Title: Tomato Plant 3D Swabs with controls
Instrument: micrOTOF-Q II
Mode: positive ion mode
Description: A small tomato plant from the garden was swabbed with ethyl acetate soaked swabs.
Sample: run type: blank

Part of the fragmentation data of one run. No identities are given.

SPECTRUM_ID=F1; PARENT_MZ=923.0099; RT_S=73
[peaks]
321.9251 -- 208,
433.9410 -- 129,
453.9444 -- 213,
565.9570 -- 356,
657.9625 -- 144,
677.9742 -- 731,
678.9650 -- 142,
789.9864 -- 777,
790.9872 -- 125,
923.0074 -- 999

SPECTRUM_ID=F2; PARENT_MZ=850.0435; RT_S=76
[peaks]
299.9269 -- 82,
451.9514 -- 63,
523.9534 -- 71,
543.9495 -- 95,
610.6699 -- 76,
655.9699 -- 72,
675.9747 -- 139,
676.9631 -- 72,
807.9985 -- 999,
809.0252 -- 151

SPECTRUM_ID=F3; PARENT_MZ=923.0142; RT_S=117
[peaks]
250.9146 -- 125,
319.9317 -- 131,
321.9322 -- 223,
433.9402 -- 156,
453.9452 -- 201,
565.9628 -- 357,
657.9716 -- 118,
677.9753 -- 778,
789.9874 -- 881,
923.0119 -- 999

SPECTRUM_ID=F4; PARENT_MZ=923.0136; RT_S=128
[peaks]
321.9292 -- 337,
341.9325 -- 134,
433.9379 -- 136,
453.9470 -- 146,
565.9567 -- 439,
677.9736 -- 639,
678.9689 -- 116,
789.9880 -- 942,
790.9965 -- 109,
923.0087 -- 999

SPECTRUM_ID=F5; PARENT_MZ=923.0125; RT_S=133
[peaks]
321.9305 -- 212,
433.9430 -- 147,
453.9488 -- 200,
545.9543 -- 114,
565.9620 -- 349,
657.9654 -- 122,
677.9749 -- 681,
789.9884 -- 999,
790.9887 -- 146,
923.0109 -- 877

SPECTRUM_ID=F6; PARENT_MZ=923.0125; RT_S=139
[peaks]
321.9302 -- 330,
453.9456 -- 228,
545.9600 -- 200,
565.9588 -- 436,
657.9689 -- 150,
677.9736 -- 787,
678.9760 -- 168,
789.9865 -- 999,
790.9898 -- 152,
923.0112 -- 929

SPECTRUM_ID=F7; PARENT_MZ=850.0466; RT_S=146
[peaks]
360.9210 -- 85,
543.9484 -- 95,
563.9833 -- 54,
583.9589 -- 54,
635.9499 -- 100,
675.9741 -- 271,
808.0037 -- 999,
809.0005 -- 215

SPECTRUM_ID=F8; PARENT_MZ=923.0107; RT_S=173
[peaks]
321.9269 -- 257,
433.9404 -- 124,
453.9510 -- 168,
545.9535 -- 123,
565.9637 -- 428,
566.9589 -- 110,
677.9777 -- 630,
789.9902 -- 999,
790.9940 -- 116,
923.0151 -- 949

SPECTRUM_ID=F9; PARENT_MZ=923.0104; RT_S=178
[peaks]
321.9303 -- 345,
433.9444 -- 210,
453.9509 -- 174,
565.9592 -- 335,
566.9564 -- 160,
677.9750 -- 665,
678.9757 -- 168,
789.9879 -- 975,
790.9963 -- 203,
923.0117 -- 999

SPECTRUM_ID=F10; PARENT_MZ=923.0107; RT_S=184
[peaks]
321.9303 -- 248,
433.9416 -- 180,
453.9437 -- 182,
545.9544 -- 117,
565.9589 -- 335,
657.9628 -- 133,
677.9757 -- 626,
789.9904 -- 999,
790.9925 -- 157,
923.0109 -- 956

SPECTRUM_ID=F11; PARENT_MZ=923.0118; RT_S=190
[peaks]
321.9265 -- 256,
431.9416 -- 150,
433.9357 -- 154,
453.9420 -- 351,
565.9581 -- 287,
677.9747 -- 797,
678.9738 -- 170,
789.9862 -- 999,
790.9779 -- 152,
923.0088 -- 995

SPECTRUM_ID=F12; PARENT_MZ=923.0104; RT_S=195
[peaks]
319.9310 -- 121,
321.9285 -- 207,
433.9376 -- 125,
453.9455 -- 127,
545.9564 -- 120,
565.9597 -- 343,
657.9584 -- 180,
677.9718 -- 557,
789.9860 -- 843,
923.0115 -- 999

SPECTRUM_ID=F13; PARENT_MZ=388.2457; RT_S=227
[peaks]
149.0957 -- 32,
176.1050 -- 57,
194.1179 -- 82,
212.1267 -- 30,
276.1194 -- 195,
277.1195 -- 30,
328.2303 -- 59,
329.2183 -- 101,
385.2813 -- 56,
388.2436 -- 999

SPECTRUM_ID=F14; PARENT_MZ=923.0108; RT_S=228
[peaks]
321.9297 -- 229,
431.9417 -- 155,
433.9383 -- 138,
453.9428 -- 156,
545.9542 -- 138,
565.9633 -- 361,
677.9736 -- 622,
678.9786 -- 135,
789.9861 -- 695,
923.0132 -- 999

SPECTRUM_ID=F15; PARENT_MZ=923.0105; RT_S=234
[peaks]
319.9335 -- 172,
321.9323 -- 203,
341.9342 -- 173,
453.9480 -- 120,
543.9592 -- 141,
565.9628 -- 269,
657.9657 -- 131,
677.9818 -- 585,
789.9913 -- 701,
923.0137 -- 999

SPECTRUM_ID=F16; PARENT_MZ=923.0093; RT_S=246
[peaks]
321.9339 -- 304,
433.9426 -- 153,
453.9490 -- 215,
545.9567 -- 164,
565.9612 -- 363,
677.9739 -- 779,
678.9712 -- 195,
789.9890 -- 692,
790.9912 -- 204,
923.0085 -- 999

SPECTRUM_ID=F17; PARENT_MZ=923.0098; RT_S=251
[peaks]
321.9265 -- 337,
431.9404 -- 163,
433.9398 -- 173,
565.9627 -- 642,
657.9595 -- 197,
677.9746 -- 627,
678.9650 -- 159,
789.9857 -- 976,
790.9890 -- 205,
923.0085 -- 999

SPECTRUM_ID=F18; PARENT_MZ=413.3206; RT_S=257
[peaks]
352.3984 -- 45,
366.4127 -- 56,
396.4216 -- 318,
413.3243 -- 999

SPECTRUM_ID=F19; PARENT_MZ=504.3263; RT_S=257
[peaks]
190.1230 -- 78,
236.1279 -- 79,
332.1829 -- 106,
392.2016 -- 88,
442.2928 -- 66,
444.3085 -- 387,
445.3114 -- 101,
446.2926 -- 57,
502.3105 -- 92,
504.3271 -- 999

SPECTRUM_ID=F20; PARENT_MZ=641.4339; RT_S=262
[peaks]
243.6576 -- 56,
641.4332 -- 999

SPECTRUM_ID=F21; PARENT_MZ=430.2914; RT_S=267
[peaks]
318.1672 -- 130,
319.1700 -- 38,
327.1799 -- 17,
427.3298 -- 29,
428.3073 -- 21,
430.2935 -- 999

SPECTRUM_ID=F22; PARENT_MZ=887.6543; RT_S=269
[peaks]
533.2724 -- 73,
551.2913 -- 85,
570.3845 -- 75,
607.3347 -- 79,
646.4004 -- 85,
663.4105 -- 181,
664.4097 -- 60,
775.5256 -- 366,
776.5154 -- 120,
887.6595 -- 999

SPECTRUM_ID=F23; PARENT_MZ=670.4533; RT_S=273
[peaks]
249.1254 -- 21,
325.1025 -- 30,
398.9047 -- 32,
557.6835 -- 35,
611.1745 -- 30,
647.5035 -- 27,
652.5091 -- 31,
670.4569 -- 999

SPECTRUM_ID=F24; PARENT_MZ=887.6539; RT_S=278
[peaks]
439.1520 -- 110,
533.2842 -- 137,
551.2974 -- 140,
552.2875 -- 115,
607.3623 -- 81,
663.4088 -- 169,
664.4048 -- 85,
775.5410 -- 321,
776.5460 -- 304,
887.6622 -- 999

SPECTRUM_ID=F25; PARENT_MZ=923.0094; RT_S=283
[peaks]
319.9295 -- 123,
321.9283 -- 178,
341.9373 -- 163,
453.9514 -- 146,
545.9572 -- 316,
565.9640 -- 357,
677.9810 -- 627,
789.9921 -- 989,
791.0068 -- 171,
923.0136 -- 999

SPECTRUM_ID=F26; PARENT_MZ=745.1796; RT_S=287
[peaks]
247.8252 -- 64,
293.1817 -- 54,
385.2386 -- 197,
386.2300 -- 79,
641.9682 -- 53,
679.0885 -- 67,
742.8363 -- 45,
743.4296 -- 62,
743.5703 -- 95,
745.1773 -- 999

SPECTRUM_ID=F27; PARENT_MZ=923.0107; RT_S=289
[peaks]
321.9318 -- 152,
433.9438 -- 183,
453.9494 -- 145,
565.9638 -- 453,
566.9636 -- 148,
675.9754 -- 184,
677.9776 -- 721,
789.9947 -- 754,
790.9959 -- 170,
923.0161 -- 999

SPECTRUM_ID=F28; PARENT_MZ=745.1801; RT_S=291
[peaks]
389.3117 -- 33,
567.3411 -- 37,
682.0153 -- 44,
729.6655 -- 66,
741.5845 -- 50,
742.0056 -- 40,
742.5725 -- 48,
743.5468 -- 93,
745.1794 -- 999

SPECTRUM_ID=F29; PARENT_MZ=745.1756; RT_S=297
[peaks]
331.2235 -- 33,
367.8338 -- 35,
401.2263 -- 59,
409.2850 -- 33,
567.3495 -- 49,
741.5688 -- 41,
742.5483 -- 51,
742.7080 -- 33,
743.5433 -- 78,
745.1833 -- 999

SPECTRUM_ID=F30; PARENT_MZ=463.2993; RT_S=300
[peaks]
351.1791 -- 182,
352.1828 -- 61,
353.2063 -- 13,
407.2404 -- 29,
408.2488 -- 10,
459.3215 -- 19,
461.2328 -- 13,
463.3023 -- 999

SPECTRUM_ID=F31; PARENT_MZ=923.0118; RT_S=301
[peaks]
319.9348 -- 251,
321.9298 -- 374,
341.9351 -- 184,
543.9629 -- 180,
545.9584 -- 185,
565.9619 -- 424,
677.9785 -- 549,
678.9821 -- 200,
789.9927 -- 999,
923.0173 -- 905

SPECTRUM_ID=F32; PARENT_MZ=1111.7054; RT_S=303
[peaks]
565.4268 -- 85,
566.4299 -- 66,
567.3515 -- 999,
568.3589 -- 398,
569.3531 -- 119

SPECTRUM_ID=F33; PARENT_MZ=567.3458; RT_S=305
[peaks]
181.0825 -- 23,
369.2051 -- 23,
391.2032 -- 29,
393.2288 -- 20,
451.2283 -- 40,
504.3853 -- 31,
564.3649 -- 63,
564.6216 -- 22,
565.4261 -- 443,
567.3531 -- 999

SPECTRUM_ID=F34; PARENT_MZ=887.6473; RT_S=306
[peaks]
439.1585 -- 159,
533.2708 -- 273,
551.2831 -- 362,
552.2883 -- 196,
607.3381 -- 110,
645.3928 -- 132,
663.4076 -- 920,
664.4155 -- 351,
775.5309 -- 999,
776.5408 -- 469

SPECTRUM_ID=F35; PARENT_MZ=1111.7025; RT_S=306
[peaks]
565.4282 -- 135,
566.4310 -- 41,
567.3510 -- 999,
568.3539 -- 319,
569.3486 -- 117,
570.3521 -- 44

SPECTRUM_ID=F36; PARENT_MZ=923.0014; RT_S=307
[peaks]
319.9333 -- 271,
321.9367 -- 222,
341.9365 -- 243,
451.9525 -- 211,
453.9502 -- 426,
565.9712 -- 302,
677.9824 -- 742,
678.9649 -- 230,
789.9917 -- 999,
791.0013 -- 273

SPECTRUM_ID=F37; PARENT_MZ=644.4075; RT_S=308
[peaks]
262.1468 -- 184,
472.2680 -- 225,
474.2801 -- 255,
477.3155 -- 268,
532.2831 -- 273,
534.2987 -- 234,
584.3916 -- 349,
586.4069 -- 395,
642.4313 -- 591,
644.4163 -- 999

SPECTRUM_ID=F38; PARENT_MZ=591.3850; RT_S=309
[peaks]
349.1324 -- 31,
367.1358 -- 37,
368.1425 -- 28,
405.2042 -- 31,
479.2635 -- 243,
480.2667 -- 73,
481.2730 -- 20,
517.3176 -- 30,
530.3899 -- 22,
591.3886 -- 999

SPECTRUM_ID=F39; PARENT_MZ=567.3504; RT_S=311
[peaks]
163.0815 -- 24,
198.0923 -- 30,
452.2158 -- 25,
504.3440 -- 23,
505.3405 -- 44,
506.3489 -- 24,
564.3581 -- 78,
564.6239 -- 65,
565.4135 -- 223,
567.3513 -- 999

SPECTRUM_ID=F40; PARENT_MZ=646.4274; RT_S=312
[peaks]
262.1454 -- 144,
280.1562 -- 128,
472.2758 -- 249,
474.2796 -- 264,
526.3772 -- 168,
584.3954 -- 198,
586.4062 -- 499,
587.4150 -- 168,
644.4044 -- 193,
646.4249 -- 999

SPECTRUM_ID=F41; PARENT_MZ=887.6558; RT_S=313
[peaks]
533.2689 -- 61,
551.2817 -- 112,
552.2828 -- 35,
663.4066 -- 263,
664.4177 -- 62,
775.5347 -- 327,
776.5299 -- 146,
777.5484 -- 47,
885.6542 -- 32,
887.6593 -- 999

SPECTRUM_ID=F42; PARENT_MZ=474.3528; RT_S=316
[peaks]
171.0630 -- 69,
360.2173 -- 76,
361.1905 -- 67,
362.2305 -- 147,
363.2234 -- 52,
365.1896 -- 176,
366.2025 -- 46,
417.2873 -- 76,
472.3424 -- 191,
474.3531 -- 999

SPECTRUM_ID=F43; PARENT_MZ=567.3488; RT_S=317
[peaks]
150.1314 -- 90,
248.1281 -- 92,
266.1447 -- 118,
457.2917 -- 112,
460.2599 -- 166,
512.3818 -- 121,
564.6208 -- 152,
565.1240 -- 135,
565.4245 -- 164,
567.3470 -- 999

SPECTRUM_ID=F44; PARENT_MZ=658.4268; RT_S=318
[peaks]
246.1491 -- 115,
274.1450 -- 129,
292.1559 -- 217,
426.2708 -- 109,
486.2820 -- 215,
538.3914 -- 90,
546.3052 -- 132,
598.4047 -- 338,
599.4186 -- 159,
658.4302 -- 999

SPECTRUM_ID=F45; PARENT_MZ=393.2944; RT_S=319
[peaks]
149.0284 -- 45,
279.1570 -- 180,
391.2830 -- 999

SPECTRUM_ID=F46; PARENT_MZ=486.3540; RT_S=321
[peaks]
262.1035 -- 49,
374.2298 -- 290,
375.2328 -- 53,
376.2471 -- 18,
486.3536 -- 999

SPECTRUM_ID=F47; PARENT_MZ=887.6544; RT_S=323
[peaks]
533.2721 -- 65,
551.2770 -- 225,
617.4424 -- 37,
645.3863 -- 71,
646.3856 -- 51,
663.4020 -- 198,
664.4037 -- 89,
775.5229 -- 384,
776.5270 -- 155,
887.6507 -- 999

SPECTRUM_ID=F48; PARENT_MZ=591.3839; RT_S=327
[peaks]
211.0641 -- 22,
213.0770 -- 29,
421.2550 -- 26,
479.2617 -- 127,
480.2691 -- 87,
481.2747 -- 62,
482.2653 -- 22,
531.3575 -- 56,
536.3352 -- 25,
591.3839 -- 999

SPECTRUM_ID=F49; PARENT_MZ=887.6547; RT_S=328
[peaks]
533.2659 -- 74,
551.2820 -- 117,
552.2850 -- 32,
589.3477 -- 34,
645.3965 -- 40,
663.4095 -- 203,
664.4130 -- 82,
775.5384 -- 270,
776.5394 -- 131,
887.6582 -- 999

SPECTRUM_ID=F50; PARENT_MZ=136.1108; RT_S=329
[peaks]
120.0801 -- 177,
121.0887 -- 448,
134.1011 -- 67,
136.1126 -- 999

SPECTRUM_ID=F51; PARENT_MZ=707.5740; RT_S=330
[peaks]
150.1473 -- 26,
281.1594 -- 28,
313.1749 -- 37,
425.3400 -- 25,
579.9709 -- 30,
705.5104 -- 31,
707.5781 -- 999

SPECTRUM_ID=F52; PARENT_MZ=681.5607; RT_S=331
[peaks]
315.1641 -- 26,
317.1688 -- 43,
357.2067 -- 27,
373.2468 -- 25,
617.4448 -- 21,
678.5851 -- 33,
681.5635 -- 999

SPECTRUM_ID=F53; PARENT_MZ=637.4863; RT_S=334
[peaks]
263.2003 -- 59,
313.1817 -- 999,
314.1794 -- 224,
315.1778 -- 120,
347.2838 -- 61,
397.2736 -- 745,
398.2779 -- 207,
399.2627 -- 62,
635.4443 -- 68

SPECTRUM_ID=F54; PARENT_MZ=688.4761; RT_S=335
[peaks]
251.0934 -- 392,
308.1509 -- 229,
516.3256 -- 232,
517.3312 -- 157,
576.3527 -- 172,
628.4530 -- 486,
629.4557 -- 205,
631.4232 -- 236,
686.4498 -- 357,
688.4761 -- 999

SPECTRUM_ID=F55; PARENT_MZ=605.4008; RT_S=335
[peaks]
207.0670 -- 56,
225.0784 -- 130,
433.2539 -- 162,
434.2573 -- 53,
493.2769 -- 151,
545.3821 -- 348,
546.3853 -- 112,
602.4389 -- 77,
603.4412 -- 49,
605.4021 -- 999

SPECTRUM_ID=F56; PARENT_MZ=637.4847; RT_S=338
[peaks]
263.1948 -- 88,
313.1795 -- 999,
314.1835 -- 150,
315.1726 -- 113,
347.2895 -- 91,
397.2772 -- 925,
398.2755 -- 339,
399.2798 -- 88,
523.3300 -- 88,
635.4495 -- 260

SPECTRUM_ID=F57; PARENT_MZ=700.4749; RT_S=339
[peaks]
256.1363 -- 108,
274.1477 -- 117,
320.1525 -- 335,
416.2038 -- 124,
528.3306 -- 245,
529.3312 -- 159,
588.3549 -- 232,
640.4543 -- 471,
641.4630 -- 165,
700.4785 -- 999

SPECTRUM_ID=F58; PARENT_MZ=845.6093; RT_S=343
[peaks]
279.0884 -- 203,
501.2935 -- 132,
502.2765 -- 130,
561.3436 -- 201,
673.4574 -- 236,
674.4786 -- 126,
733.4947 -- 124,
785.6055 -- 150,
842.6315 -- 197,
845.6146 -- 999

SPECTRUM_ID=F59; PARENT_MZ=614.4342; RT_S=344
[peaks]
235.1275 -- 66,
390.1910 -- 80,
502.3151 -- 340,
503.3190 -- 94,
612.4731 -- 43,
614.4409 -- 999

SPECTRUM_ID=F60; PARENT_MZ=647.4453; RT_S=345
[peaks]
423.2026 -- 50,
517.3099 -- 43,
535.3175 -- 296,
536.3245 -- 79,
537.3306 -- 62,
645.9283 -- 67,
647.4478 -- 999
